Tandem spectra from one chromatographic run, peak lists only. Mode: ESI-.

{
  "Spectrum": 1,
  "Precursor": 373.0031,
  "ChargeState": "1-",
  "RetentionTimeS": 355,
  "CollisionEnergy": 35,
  "mzs": [62.9629, 129.0182, 198.9532, 199.0372],
  "intensities": [191, 42, 56, 1000]
}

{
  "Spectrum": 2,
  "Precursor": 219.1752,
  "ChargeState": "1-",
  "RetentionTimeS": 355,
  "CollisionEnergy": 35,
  "mzs": [219.0866, 219.1753, 219.2517],
  "intensities": [12, 1000, 8]
}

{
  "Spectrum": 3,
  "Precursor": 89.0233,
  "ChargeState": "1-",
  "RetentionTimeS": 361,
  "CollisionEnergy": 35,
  "mzs": [54.0945, 59.0125, 61.8041, 62.1890, 74.9895, 76.0311],
  "intensities": [98, 340, 123, 109, 1000, 130]
}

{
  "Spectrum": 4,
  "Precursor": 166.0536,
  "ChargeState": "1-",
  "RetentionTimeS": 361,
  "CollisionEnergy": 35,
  "mzs": [79.9561, 80.9639, 166.0536],
  "intensities": [327, 31, 1000]
}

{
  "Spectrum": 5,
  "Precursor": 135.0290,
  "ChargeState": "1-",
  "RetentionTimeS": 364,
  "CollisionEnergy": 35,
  "mzs": [72.9919, 75.0076, 89.0234, 117.0183, 135.0290],
  "intensities": [151, 1000, 45, 93, 754]
}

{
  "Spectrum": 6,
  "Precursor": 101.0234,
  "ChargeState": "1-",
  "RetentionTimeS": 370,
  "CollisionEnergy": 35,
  "mzs": [56.9946, 57.0333, 60.9919, 99.0415],
  "intensities": [1000, 66, 583, 54]
}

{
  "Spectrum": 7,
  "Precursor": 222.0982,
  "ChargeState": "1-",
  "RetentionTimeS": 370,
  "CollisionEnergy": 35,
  "mzs": [57.0334, 59.0127, 59.9841, 60.9919, 71.0127, 73.0283, 83.0126, 84.0443, 87.0076, 101.0233, 130.0500],
  "intensities": [100, 98, 84, 1000, 140, 355, 49, 48, 57, 336, 111]
}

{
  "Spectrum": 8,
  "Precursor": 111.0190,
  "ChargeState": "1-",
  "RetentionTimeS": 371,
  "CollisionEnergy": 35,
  "mzs": [50.4550, 52.4292, 59.1372, 61.7313, 62.3378, 65.6562, 67.0289, 100.9811, 111.0193],
  "intensities": [86, 100, 92, 106, 88, 89, 1000, 109, 454]
}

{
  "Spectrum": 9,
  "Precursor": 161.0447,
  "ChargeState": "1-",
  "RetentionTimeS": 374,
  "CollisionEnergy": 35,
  "mzs": [59.0126, 71.0128, 86.9997, 96.9649, 103.0026, 114.0925, 119.0240, 119.0494, 156.1846],
  "intensities": [232, 123, 81, 284, 1000, 78, 273, 221, 94]
}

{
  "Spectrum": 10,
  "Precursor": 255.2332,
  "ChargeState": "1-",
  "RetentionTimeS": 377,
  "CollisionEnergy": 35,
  "mzs": [88.0393, 255.2330],
  "intensities": [7, 1000]
}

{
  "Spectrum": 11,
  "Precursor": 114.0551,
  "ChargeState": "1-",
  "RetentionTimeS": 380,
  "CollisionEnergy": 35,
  "mzs": [66.0337, 70.0288, 86.0236, 114.0550],
  "intensities": [14, 6, 8, 1000]
}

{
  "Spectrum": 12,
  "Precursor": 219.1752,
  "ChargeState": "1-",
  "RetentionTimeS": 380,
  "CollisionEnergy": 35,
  "mzs": [219.0973, 219.1318, 219.1407, 219.1753, 219.2199, 219.2653],
  "intensities": [9, 5, 12, 1000, 9, 12]
}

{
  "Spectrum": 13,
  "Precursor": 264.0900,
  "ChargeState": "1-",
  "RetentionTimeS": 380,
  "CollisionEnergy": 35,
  "mzs": [117.0182, 143.0148, 146.0621, 204.0683, 264.0898],
  "intensities": [74, 289, 993, 65, 1000]
}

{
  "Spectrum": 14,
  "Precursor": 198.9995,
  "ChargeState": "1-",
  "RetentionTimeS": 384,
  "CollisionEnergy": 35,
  "mzs": [58.9927, 62.9629, 68.9945, 80.9735, 128.9959, 146.9866],
  "intensities": [203, 475, 267, 108, 1000, 151]
}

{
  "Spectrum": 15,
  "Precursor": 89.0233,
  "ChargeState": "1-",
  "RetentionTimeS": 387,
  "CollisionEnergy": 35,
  "mzs": [59.0126, 72.9918, 74.9896, 76.9687],
  "intensities": [357, 219, 1000, 123]
}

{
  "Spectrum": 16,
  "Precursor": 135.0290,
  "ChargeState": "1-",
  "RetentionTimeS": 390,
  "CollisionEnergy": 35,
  "mzs": [59.0127, 72.9919, 75.0076, 89.0233, 117.0184, 135.0289],
  "intensities": [53, 150, 1000, 76, 77, 665]
}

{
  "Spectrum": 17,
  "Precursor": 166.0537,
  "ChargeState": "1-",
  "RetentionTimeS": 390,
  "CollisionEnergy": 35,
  "mzs": [79.9561, 80.9640, 166.0536],
  "intensities": [334, 35, 1000]
}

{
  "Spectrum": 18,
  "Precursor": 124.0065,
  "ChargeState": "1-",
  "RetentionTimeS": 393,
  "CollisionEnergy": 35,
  "mzs": [79.9563, 117.0019, 124.0064],
  "intensities": [621, 139, 1000]
}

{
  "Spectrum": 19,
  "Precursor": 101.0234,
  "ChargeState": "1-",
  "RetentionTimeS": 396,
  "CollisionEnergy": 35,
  "mzs": [56.9946, 60.9919, 99.0419],
  "intensities": [1000, 545, 91]
}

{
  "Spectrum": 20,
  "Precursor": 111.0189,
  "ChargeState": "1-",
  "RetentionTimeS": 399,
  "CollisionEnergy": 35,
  "mzs": [56.0663, 77.8942, 80.9640, 96.0614, 111.0188],
  "intensities": [55, 52, 1000, 56, 331]
}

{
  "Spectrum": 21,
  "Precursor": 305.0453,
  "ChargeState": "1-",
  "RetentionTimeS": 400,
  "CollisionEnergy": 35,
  "mzs": [74.0235, 80.9153, 94.9239, 118.9508, 128.0341, 143.0456, 160.0064, 166.0546, 166.0693, 170.0044, 207.0860, 226.0555, 263.0866],
  "intensities": [234, 108, 1000, 122, 308, 618, 187, 128, 136, 140, 130, 192, 145]
}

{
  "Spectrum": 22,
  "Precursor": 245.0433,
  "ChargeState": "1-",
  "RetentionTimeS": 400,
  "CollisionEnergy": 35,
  "mzs": [78.9578, 152.9950, 171.0057, 245.0432],
  "intensities": [357, 1000, 491, 488]
}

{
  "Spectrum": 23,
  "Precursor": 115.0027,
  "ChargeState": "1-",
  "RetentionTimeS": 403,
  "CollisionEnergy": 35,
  "mzs": [71.0126, 115.0026],
  "intensities": [1000, 105]
}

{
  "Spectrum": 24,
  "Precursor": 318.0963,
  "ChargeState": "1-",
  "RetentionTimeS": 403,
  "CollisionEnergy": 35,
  "mzs": [80.9156, 84.0443, 102.0549, 162.0764, 192.0873],
  "intensities": [1000, 438, 44, 331, 279]
}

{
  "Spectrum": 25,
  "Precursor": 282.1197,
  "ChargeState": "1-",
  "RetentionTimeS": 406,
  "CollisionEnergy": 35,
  "mzs": [84.0443, 102.0549, 120.0656, 132.0656, 162.0764, 192.0871],
  "intensities": [1000, 161, 92, 84, 240, 114]
}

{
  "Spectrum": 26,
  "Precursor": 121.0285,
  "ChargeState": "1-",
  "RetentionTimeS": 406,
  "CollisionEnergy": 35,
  "mzs": [69.9101, 83.0791, 93.0334, 94.9919, 108.0209, 121.0285],
  "intensities": [14, 15, 87, 31, 18, 1000]
}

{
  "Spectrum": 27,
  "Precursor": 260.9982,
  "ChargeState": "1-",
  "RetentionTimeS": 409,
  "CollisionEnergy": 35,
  "mzs": [78.9177, 80.9156],
  "intensities": [1000, 373]
}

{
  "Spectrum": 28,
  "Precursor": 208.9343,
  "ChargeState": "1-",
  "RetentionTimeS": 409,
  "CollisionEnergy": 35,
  "mzs": [57.9365, 59.0127, 71.0127, 72.9919, 74.9416, 80.9157, 87.0077, 89.0233, 92.9269, 101.0232, 111.0806, 119.0338, 127.0251, 140.1248, 154.9468, 172.9255, 172.9572, 173.0804],
  "intensities": [52, 293, 262, 245, 54, 1000, 121, 308, 425, 311, 142, 156, 143, 65, 967, 73, 940, 362]
}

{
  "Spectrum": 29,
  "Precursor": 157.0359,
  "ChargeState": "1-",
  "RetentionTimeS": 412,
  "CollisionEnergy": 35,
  "mzs": [71.0239, 97.0032, 114.0299, 140.0096, 157.0358],
  "intensities": [82, 1000, 834, 41, 68]
}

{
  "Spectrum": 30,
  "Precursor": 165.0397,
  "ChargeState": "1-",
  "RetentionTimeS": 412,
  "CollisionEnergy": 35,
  "mzs": [68.9945, 78.9578, 79.9561, 92.9269, 96.0191, 124.0142, 142.0248],
  "intensities": [391, 42, 70, 73, 171, 1000, 68]
}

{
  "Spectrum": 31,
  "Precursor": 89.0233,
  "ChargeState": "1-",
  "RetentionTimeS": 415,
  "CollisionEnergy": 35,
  "mzs": [54.2611, 59.0126, 59.8632, 72.9919, 74.9895, 78.2548],
  "intensities": [141, 210, 141, 749, 1000, 154]
}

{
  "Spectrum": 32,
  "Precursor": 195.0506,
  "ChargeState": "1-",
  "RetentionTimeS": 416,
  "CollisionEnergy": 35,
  "mzs": [59.0126, 71.0126, 72.9919, 75.0075, 85.0284, 87.0075, 89.0232, 97.0031, 99.0075, 114.0298, 129.0182, 152.0093, 157.0358, 159.0288, 177.0398, 195.0505],
  "intensities": [73, 96, 84, 1000, 54, 116, 174, 61, 46, 55, 222, 42, 103, 46, 298, 793]
}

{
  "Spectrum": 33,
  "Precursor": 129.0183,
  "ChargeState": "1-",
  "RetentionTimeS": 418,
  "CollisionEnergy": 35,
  "mzs": [57.0334, 58.9927, 67.0177, 68.9945, 85.0283, 129.0182],
  "intensities": [162, 333, 372, 337, 1000, 155]
}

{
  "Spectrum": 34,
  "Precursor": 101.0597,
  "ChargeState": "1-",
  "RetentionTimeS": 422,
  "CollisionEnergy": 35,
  "mzs": [57.0334, 59.0126, 59.0491, 70.9406, 75.0531],
  "intensities": [346, 1000, 61, 44, 44]
}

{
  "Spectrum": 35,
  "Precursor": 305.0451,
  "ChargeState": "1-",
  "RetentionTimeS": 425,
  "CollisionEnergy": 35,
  "mzs": [74.0236, 92.9272, 94.9240, 99.0552, 118.0504, 128.0344, 143.0450, 144.0470, 179.0460, 196.0647, 200.0739, 216.0687, 226.0548, 259.9810, 296.2234],
  "intensities": [80, 88, 1000, 61, 50, 184, 271, 79, 60, 116, 59, 47, 57, 43, 44]
}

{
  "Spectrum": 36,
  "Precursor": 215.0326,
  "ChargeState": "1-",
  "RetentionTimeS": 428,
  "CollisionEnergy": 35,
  "mzs": [50.4314, 65.0545, 65.2162, 70.3186, 77.5849, 91.2446, 92.5013, 130.7444, 139.6866, 202.1061],
  "intensities": [607, 668, 582, 646, 601, 1000, 627, 682, 618, 792]
}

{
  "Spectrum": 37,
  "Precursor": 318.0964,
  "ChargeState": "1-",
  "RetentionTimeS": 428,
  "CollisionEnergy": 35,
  "mzs": [60.9919, 78.9578, 84.0443, 96.9685, 122.9840, 124.9999, 152.9951, 162.0765, 171.0057, 181.0267, 182.0582, 192.0873, 197.0216, 226.0486],
  "intensities": [206, 484, 208, 82, 50, 332, 263, 153, 1000, 50, 116, 115, 273, 104]
}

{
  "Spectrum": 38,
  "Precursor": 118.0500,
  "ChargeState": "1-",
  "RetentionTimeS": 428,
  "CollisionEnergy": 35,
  "mzs": [72.0079, 74.0235, 118.0500],
  "intensities": [971, 1000, 396]
}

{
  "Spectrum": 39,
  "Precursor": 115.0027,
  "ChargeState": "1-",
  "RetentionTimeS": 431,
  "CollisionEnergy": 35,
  "mzs": [71.0126, 115.0027],
  "intensities": [1000, 118]
}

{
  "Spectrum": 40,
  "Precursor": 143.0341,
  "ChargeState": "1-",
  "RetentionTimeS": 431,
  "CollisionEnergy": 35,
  "mzs": [56.9945, 59.0125, 68.9944, 71.0127, 83.0490, 87.0077, 99.0075, 101.0595, 115.0026, 127.0504],
  "intensities": [260, 67, 50, 1000, 219, 306, 77, 351, 459, 54]
}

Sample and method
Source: Mus musculus
Acquired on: Thermo Q Exactive Orbitrap
Health: diabetic pregnancy (hyperglycemic)
Genotype: Akita diabetic dam
Material: fetal heart
Time: embryonic day 10
Treatment: 13C-glucose infusion of dam for 3 hours
Dataset: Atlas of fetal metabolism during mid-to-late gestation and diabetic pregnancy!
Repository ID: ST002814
